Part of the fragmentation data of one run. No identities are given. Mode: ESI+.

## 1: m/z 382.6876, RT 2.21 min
strong (>30%): 167.0779 195.0748 196.0581 244.1649 341.6813
medium (5-30%): 84.0369 84.0740 102.0493 129.0973 147.1087 178.0467 185.0895 213.0856 217.1315 226.1508 245.1275 245.1684 259.0742 264.1324 277.0857 342.1820 350.6873

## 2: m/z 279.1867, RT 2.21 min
strong (>30%): 84.0744 116.0654 129.0980
medium (5-30%): 86.0892 102.0518 117.0626 130.0617 139.0822 186.1285 210.1591 212.1404 224.1726 230.1485 242.1747 256.1633 263.1765
weak (<5%): 85.0748 97.0185 167.1448 225.1042 228.1700 270.1793

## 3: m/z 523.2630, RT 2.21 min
strong (>30%): 86.0903 217.1185
medium (5-30%): 84.0733 110.0626 115.0824 116.0650 129.0958 132.0711 136.0731 146.0737 169.1265 199.1069 215.1123 218.1196 226.0818 245.1097 257.1131 286.1714 340.1670 393.1943 456.2037 521.2663

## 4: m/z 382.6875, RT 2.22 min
strong (>30%): 167.0786 195.0741 244.1646 259.0745 341.6805
medium (5-30%): 84.0367 84.0729 102.0482 120.0759 129.0987 130.0816 147.1090 185.0896 196.0597 217.1299 226.1510 231.0804 245.1253 245.1683 264.1343 342.1823 350.6910

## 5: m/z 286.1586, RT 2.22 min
strong (>30%): 84.0381 86.0898 197.1253 213.0870 215.1375 243.1331
medium (5-30%): 87.0483 88.0342 99.0055 102.0500 120.0779 132.0959 133.0575 152.1051 170.1166 197.1011 198.1253 216.1403 225.1209 230.1127 232.0617 244.1380

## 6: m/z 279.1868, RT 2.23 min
strong (>30%): 84.0737 86.0891 116.0675 129.0967
medium (5-30%): 102.0514 120.0823 130.0657 164.0843 176.1205 196.1322 197.1259 199.1487 206.1337 208.1627 212.1331 213.0955 215.1355 230.1508 243.1321 244.1347 251.1519 253.1022

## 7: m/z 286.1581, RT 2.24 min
strong (>30%): 84.0384 86.0893 120.0742 197.1275 213.0855 215.1369 243.1316
medium (5-30%): 87.0475 87.0950 102.0490 110.0652 116.0770 118.0810 129.1019 153.0628 156.0765 209.1017 216.1415 227.1012 238.1099 240.1320 244.1377

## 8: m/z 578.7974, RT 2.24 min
strong (>30%): 217.1171 578.7960
medium (5-30%): 84.0741 86.0894 120.0757 139.0873 167.0791 209.0881 217.0795 218.1185 226.1168 245.1302 331.1609 332.1675 337.1530 428.2141 519.2633 569.7998 570.2845 575.2827 576.2812 577.2939

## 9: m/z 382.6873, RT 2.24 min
strong (>30%): 86.0895 102.0492 110.0653 129.0968 147.1083 195.0741 196.0570 201.1244 211.1420 244.1652 259.0735 315.1539 342.1850
medium (5-30%): 120.0770 167.0765 185.0884 226.1525 272.1616 277.0835 286.1585 341.6775 350.6839

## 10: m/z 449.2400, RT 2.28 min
strong (>30%): 86.0891 187.1051 279.1326
medium (5-30%): 84.0745 120.0751 130.0595 136.0718 143.1139 171.1097 200.1375 201.1210 235.1058 280.1385
weak (<5%): 110.0614 121.0765 129.0964 172.0780 173.1250 190.0865 218.0798 228.1383 236.0977

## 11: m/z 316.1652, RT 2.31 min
strong (>30%): 272.1346
medium (5-30%): 86.0909 104.0466 112.0816 115.0815 140.0768 141.0995 153.0618 157.1042 183.1219 188.0918 195.0742 200.1479 202.0877 213.0848 227.1125 229.1529 255.1083 273.1364
weak (<5%): 209.1009 256.1159 292.1631

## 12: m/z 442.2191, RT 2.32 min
strong (>30%): 84.0373 86.0892 102.0495 110.0651 116.0658 129.0977 185.0911 203.1003 217.0800 231.0969 245.0737 326.6680 327.1642
medium (5-30%): 101.0645 120.0620 140.0668 171.0732 181.0576 199.0688 213.1231 324.1571 425.7468

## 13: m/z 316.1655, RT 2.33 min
strong (>30%): 200.1470 229.1518 272.1343
medium (5-30%): 84.0376 84.0727 86.0890 104.0462 112.0806 120.0726 129.0951 130.0452 141.1019 157.1069 173.1261 183.1200 188.0921 195.0733 202.0883 213.0824 227.1104 255.1080 273.1370

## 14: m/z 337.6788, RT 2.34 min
strong (>30%): 143.1143 233.1283 244.1271
medium (5-30%): 84.0375 86.0896 110.0932 115.0805 116.0633 119.0408 120.0777 129.0989 130.0443 136.0710 144.1210 147.0727 166.0956 171.1101 191.1182 227.1011 245.1304 261.1231
weak (<5%): 268.1548

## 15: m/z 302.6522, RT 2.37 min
strong (>30%): 84.0366 116.0645 136.0710 169.1295 233.1248 261.1229
medium (5-30%): 86.0901 91.0471 102.0485 119.0439 137.0739 143.1142 147.0431 159.0882 171.1107 197.1258 227.1025 228.1042 234.1302 257.1287 262.1231 285.1220

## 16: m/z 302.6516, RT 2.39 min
strong (>30%): 116.0666 136.0693 143.1140 159.0864 227.1008 261.1217
medium (5-30%): 84.0370 86.0895 91.0465 102.0505 117.0690 119.0429 130.0609 132.0755 132.0932 142.0561 169.1323 171.1094 233.1258 262.1240 285.1198 298.1776

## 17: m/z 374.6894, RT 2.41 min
strong (>30%): 167.0781 233.0938 244.1646
medium (5-30%): 84.0367 84.0744 102.0486 104.0462 120.0751 129.0971 130.0816 147.1097 168.0812 185.0902 215.0823 217.1308 226.1539 245.1282 245.1651 340.1319
weak (<5%): 86.0906 234.0966 243.0834

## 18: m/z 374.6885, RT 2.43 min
strong (>30%): 167.0786 185.0890 233.0944 244.1650
medium (5-30%): 84.0369 84.0736 86.0899 101.1005 102.0496 104.0482 120.0750 129.0964 130.0815 147.1082 168.0820 215.0813 217.1295 226.1523 234.0950 242.1517 245.1333 245.1646

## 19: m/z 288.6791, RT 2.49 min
strong (>30%): 110.0658 116.0657 223.1541 251.1488
medium (5-30%): 86.0899 117.0691 178.1310 224.1548 252.1517
weak (<5%): 93.0374 95.0536 111.0697 138.0652 161.1082 179.1391 181.1120 183.1445 206.1272 211.1441

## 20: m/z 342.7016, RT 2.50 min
strong (>30%): 86.0898 213.0860 215.1389 230.1130 243.1339
medium (5-30%): 87.0478 102.0489 133.0561 185.1644 197.1288 213.1586 214.1499 231.1160 244.1378 340.1877
weak (<5%): 84.0375 87.0915 211.1436 214.0890 216.1414 229.1543 231.1718

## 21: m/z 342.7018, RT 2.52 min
strong (>30%): 86.0895 197.1276 213.0861 215.1382 230.1124 243.1346
medium (5-30%): 87.0478 87.0914 102.0491 118.0813 129.0620 133.0561 183.1488 185.1630 211.1422 213.1571 214.1501 216.1422 225.1212 244.1362 340.1890
weak (<5%): 214.0885

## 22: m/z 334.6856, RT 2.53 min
strong (>30%): 86.0896 201.1217 212.1017 229.1542
medium (5-30%): 88.0329 125.0654 141.0986 156.0994 167.0790 184.1049 195.0741 202.1242 213.1045 229.1171 230.1576 309.1465
weak (<5%): 139.0834 183.1116 183.1463 239.1392 264.1353 326.1739

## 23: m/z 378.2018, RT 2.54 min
strong (>30%): 86.0897 212.1020 229.1534
medium (5-30%): 115.0453 115.0816 125.0670 132.0970 157.0566 167.0787 175.0677 183.1507 184.1050 194.1132 195.0773 201.1209 203.0637 215.1390 230.1572 239.1357 290.1449 309.1497 316.1536

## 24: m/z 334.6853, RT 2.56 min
strong (>30%): 86.0899 201.1217 212.1016 229.1536
medium (5-30%): 88.0318 125.0660 141.0997 156.0973 167.0791 183.1487 184.1038 195.0744 202.1257 309.1443
weak (<5%): 116.0655 122.0576 139.0838 213.1067 229.1143 230.1544 263.1374 281.1585

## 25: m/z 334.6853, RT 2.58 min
strong (>30%): 86.0893 201.1223 212.1007 229.1507
medium (5-30%): 84.0361 116.0670 141.0988 155.1091 156.0960 159.0767 167.0766 173.0775 183.1444 184.1105 202.1217 219.0666 229.1192 230.1568 244.1037 260.1429 292.1405 322.6504

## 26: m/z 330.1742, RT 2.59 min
strong (>30%): 84.0377 102.0499 118.0818 120.0764 141.0995 169.0954 245.1283 298.1581 316.1709
medium (5-30%): 86.0902 117.0674 137.0682 152.0913 183.1107 193.1174 199.1183 207.1092 217.1352 218.1358 227.1031 229.1209 317.1712

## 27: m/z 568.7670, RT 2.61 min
strong (>30%): 155.0776 186.1216 214.1173 284.1237 413.2224
medium (5-30%): 86.0897 127.0813 141.0990 169.0939 187.1253 201.1223 215.1367 230.1124 243.1332 312.1547 330.1652 356.2173 369.2130 397.2083 413.7169 428.1383 496.2778

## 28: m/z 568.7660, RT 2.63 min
strong (>30%): 186.1208 214.1166 230.1121 413.2207
medium (5-30%): 86.0891 102.0490 127.0821 141.0980 155.0785 187.1225 201.1227 215.1394 229.1503 231.1173 256.1264 284.1244 299.0998 312.1606 397.2097 413.7222 428.1442 496.2794

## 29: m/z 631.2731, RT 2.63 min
strong (>30%): 183.0892 229.0958
medium (5-30%): 86.0893 130.0446 147.0745 156.0786 184.0735 188.0678 229.1487 230.0997 241.0797 255.1458 258.1080 276.1176 283.1396 314.1703 485.2024 486.2087 558.2558 628.3555 631.2752
weak (<5%): 189.0703

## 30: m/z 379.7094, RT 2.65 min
strong (>30%): 84.0368 102.0487 118.0810 120.0769 143.1141 171.1103 217.1322 227.1034 245.1291 268.1672 344.1845
medium (5-30%): 141.0982 169.0958 169.1313 183.1106 194.1194 199.1078 218.1390 229.1176 298.1564 326.1698 342.1841

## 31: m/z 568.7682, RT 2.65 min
strong (>30%): 86.0902 155.0771 177.0506 186.1208 201.1231 215.1392 229.1558 230.1166 284.1257 413.2241 496.2731
medium (5-30%): 84.0339 102.0513 116.0668 141.0975 169.0944 214.1178 243.1386 266.1506 312.1570 414.2292 428.1369

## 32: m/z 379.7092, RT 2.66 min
strong (>30%): 102.0495 118.0815 120.0768 143.1131 171.1079 199.1065 217.1326 227.1019 245.1275 268.1660 344.1848
medium (5-30%): 84.0370 86.0908 119.0834 141.0995 169.0965 183.1097 194.1221 218.1349 229.1183 326.1689 345.1843

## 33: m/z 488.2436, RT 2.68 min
strong (>30%): 116.0656 134.0667 247.1551
medium (5-30%): 86.0894 102.0479 117.0689 120.0755 130.0434 148.0562 170.0608 178.0901 206.0905 229.1515 233.0992 235.1085 326.2129 372.2025 485.2814 486.2901
weak (<5%): 130.0599 275.1485 374.1759

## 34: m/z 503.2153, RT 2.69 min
strong (>30%): 183.0897 184.0747 229.0965
medium (5-30%): 129.0663 130.0612 146.0568 148.0589 156.0779 185.0764 230.0986 283.1482 328.1686 503.2155
weak (<5%): 116.0659 118.0612 157.0776 170.0589 188.0685 231.1134 257.0995 356.1608 430.1960

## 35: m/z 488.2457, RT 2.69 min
strong (>30%): 116.0655 134.0675
medium (5-30%): 86.0913 130.0436 178.0975 205.1053 229.1522 247.1558 275.1531 374.1681
weak (<5%): 120.0775 135.0673 215.1360 241.0787 243.1340 248.1607 325.6549 350.1642 363.1466 468.1857 485.2753 485.3056

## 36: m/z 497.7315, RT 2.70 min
strong (>30%): 116.0649 136.0721 183.0906
medium (5-30%): 84.0393 86.0902 91.0467 117.0678 120.0762 130.0645 156.0752 184.0720 185.0547 229.0974 229.1516 230.0768 231.0612 233.1314 244.0895 261.1172 279.1315 359.1189 376.1855

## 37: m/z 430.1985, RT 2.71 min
strong (>30%): 430.2011
medium (5-30%): 84.0363 86.0894 167.0795 310.1614 316.1474 380.6629 381.1631
weak (<5%): 155.0760 201.0533 221.1352 228.0644 235.1066 236.0198 259.0301 270.1289 271.1141 279.1004 291.1203 300.1425 311.1447 343.1620

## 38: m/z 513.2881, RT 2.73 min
strong (>30%): 84.0371 86.0895 118.0824 120.0734 171.1472 217.1304 227.1013 245.1133 344.1833 455.2655
medium (5-30%): 133.0557 169.1316 181.0955 199.1062 199.1378 243.1308 251.1339 267.1352 330.2156 342.1773 343.1837 427.2758

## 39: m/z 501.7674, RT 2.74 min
strong (>30%): 86.0900 116.0647 120.0750 134.0667 229.0929 247.1519 499.2206
medium (5-30%): 84.0363 110.0691 130.0522 131.0490 144.0413 170.0561 184.0631 194.1122 229.1497 239.0968 281.1126 346.1496 430.1182 485.2967 500.2300

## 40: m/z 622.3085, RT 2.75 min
strong (>30%): 201.1218 229.1183 344.1453 457.2297
medium (5-30%): 86.0894 141.0995 202.1246 279.1706 345.1484 429.2349 458.2338
weak (<5%): 120.0745 156.0979 166.0809 186.1167 230.1216 370.1992 378.1271 394.1989 430.2376 491.2134 622.3066

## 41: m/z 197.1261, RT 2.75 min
strong (>30%): 197.1269
medium (5-30%): 124.1071 154.0670 169.1334
weak (<5%): 98.0396 98.0530 102.0133 111.0387 125.0663 141.1359 153.0625

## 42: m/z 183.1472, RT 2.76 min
strong (>30%): 156.1357
medium (5-30%): 157.1354 159.9695 161.0940 183.1457
weak (<5%): 83.0779 85.0599 86.0546 86.0880 90.9399 100.0676 113.9587 116.0008 127.1128 140.9507 141.9559 148.9819 153.0116 160.0256 160.0554 164.0691 171.0539

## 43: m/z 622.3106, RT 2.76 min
strong (>30%): 86.0897 201.1223 344.1469 457.2253
medium (5-30%): 87.0930 120.0747 141.1001 156.1010 186.1201 202.1277 211.1431 229.1176 279.1730 284.1151 326.2147 345.1493 429.2321 458.2260 622.3157
weak (<5%): 167.0918 243.0733 247.1352

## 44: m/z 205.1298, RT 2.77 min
strong (>30%): 205.1283
medium (5-30%): 132.0964 144.0775 178.1070 188.0678 196.1318
weak (<5%): 178.1319

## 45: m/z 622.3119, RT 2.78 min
strong (>30%): 86.0894 201.1235 229.1192 344.1467 457.2352
medium (5-30%): 98.0983 120.0770 166.0849 183.1099 202.1254 214.1225 215.1423 244.1019 256.1273 278.1490 279.1651 345.1479 394.1931 429.2375 458.2299 540.0045 622.3134

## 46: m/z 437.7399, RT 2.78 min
strong (>30%): 86.0912 116.0667 134.0681 408.1836
medium (5-30%): 102.0485 152.0744 159.0931 163.0724 172.0642 177.0541 195.1213 206.1449 246.2427 247.1568 255.1055 265.0331 285.0699 291.1352 322.1772 335.6651 379.1244 425.6985

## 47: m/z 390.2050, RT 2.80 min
strong (>30%): 86.0894 120.0766 132.0974 166.0854 197.1276
medium (5-30%): 103.0492 132.0700 156.1003 167.0933 183.0954 184.0727 207.0901 217.1247 229.0993 230.0989 231.0478 231.0825 231.1094 293.0810 338.1381 342.1455 379.1528

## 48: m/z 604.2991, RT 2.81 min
strong (>30%): 120.0762 265.1541
medium (5-30%): 86.0884 116.0648 121.0788 266.1572 312.1520 340.1485 459.2230 460.2165 487.2148 488.2243 604.3026
weak (<5%): 88.0344 118.0829 209.0526 217.1335 259.0931 341.1494 360.1910 489.2378 558.2977

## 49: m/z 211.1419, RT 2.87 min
strong (>30%): 211.1419
medium (5-30%): 86.0898 98.0547 183.1468
weak (<5%): 87.0929 109.0976 127.0832 128.9751 131.9260 139.0937 151.0355 151.0866 154.0674 155.1499 177.0098 178.0585 185.0231

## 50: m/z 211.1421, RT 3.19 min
strong (>30%): 211.1434
medium (5-30%): 86.0878 183.1458
weak (<5%): 84.9497 86.0523 98.0520 143.9908 147.0384 149.0242 153.0608 154.0573 154.0787 155.0769 164.1038 167.1224 169.9682 174.9946 192.1194 192.9989 200.0377 204.9935 209.1121

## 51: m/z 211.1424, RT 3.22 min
strong (>30%): 211.1409
medium (5-30%): 86.0885 115.0901 149.0121 154.0493 154.0687 183.1463
weak (<5%): 80.9406 84.0634 87.0942 98.0510 129.9301 138.1212 151.0321 161.9999 164.9146 166.1208 173.0150 193.0745 207.0132

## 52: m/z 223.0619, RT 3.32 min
strong (>30%): 178.1083 189.0282 191.0009 209.0201 223.0589
medium (5-30%): 82.0180 98.9354 98.9695 144.9800 159.9673 165.0067 176.9748 182.9528 185.9734 187.0162 190.0053 192.0726 198.9790 201.0437 204.9538 208.0360 210.0112

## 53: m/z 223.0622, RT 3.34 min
strong (>30%): 223.0618
medium (5-30%): 141.9371 151.0204 152.9397 159.9676 160.9689 165.0878 167.0531 176.9790 180.1119 182.0746 182.9814 183.1425 190.9965 195.9787 196.9644 200.0007 200.9845 206.0281 207.0258 208.1907 209.0125

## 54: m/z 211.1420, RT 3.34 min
strong (>30%): 211.1419
medium (5-30%): 86.0890 155.1479 183.1450
weak (<5%): 98.0548 114.0518 114.0834 127.0807 137.0531 138.1202 140.1390 162.1036 177.0609 177.9936 183.1702 194.1156

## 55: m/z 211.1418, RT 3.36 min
strong (>30%): 211.1414
medium (5-30%): 86.0890 183.1488
weak (<5%): 84.9535 93.0635 104.9639 114.0876 128.0873 138.1216 142.9957 143.1517 143.9990 154.0764 162.0040 175.0028 175.0788 185.0007 194.1109

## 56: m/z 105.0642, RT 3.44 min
strong (>30%): 105.0649
medium (5-30%): 79.0476 93.0095 96.0005 103.0490
weak (<5%): 84.0084

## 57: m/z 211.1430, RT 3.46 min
strong (>30%): 211.1415
medium (5-30%): 86.0882 98.0538 100.0661 114.0874 121.9893 146.9946 154.0731 183.1492
weak (<5%): 99.0559 125.0708 138.1220 149.9555

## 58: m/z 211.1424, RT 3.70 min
strong (>30%): 211.1411
medium (5-30%): 86.0896 98.0519 110.0547 114.0860 138.1242 139.1190 153.0638 154.0737
weak (<5%): 119.0794 151.0036 166.1118 183.1495 186.9784 194.1163

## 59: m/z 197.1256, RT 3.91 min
strong (>30%): 197.1260
medium (5-30%): 98.0575 124.1067 150.9856 154.0721 169.1278
weak (<5%): 99.0540 100.0715 115.9521 124.0898 139.1360 174.9578 195.0491

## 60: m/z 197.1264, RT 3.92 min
strong (>30%): 197.1259
medium (5-30%): 87.0550 98.0551 124.1071 126.0731 141.1374 152.1041 154.0715
weak (<5%): 127.0898 153.9330

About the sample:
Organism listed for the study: Homo sapiens
Acquired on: maXis
Run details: strain: Neisseria sp. F0314; medium: tryptic soy broth; material: culture supernatant; setting: aerobic; method: C18 reverse phase, positive ESI, maXis Impact HD; extract: SPE, 100% methanol elution
Project: HMP cultures full set
Accession: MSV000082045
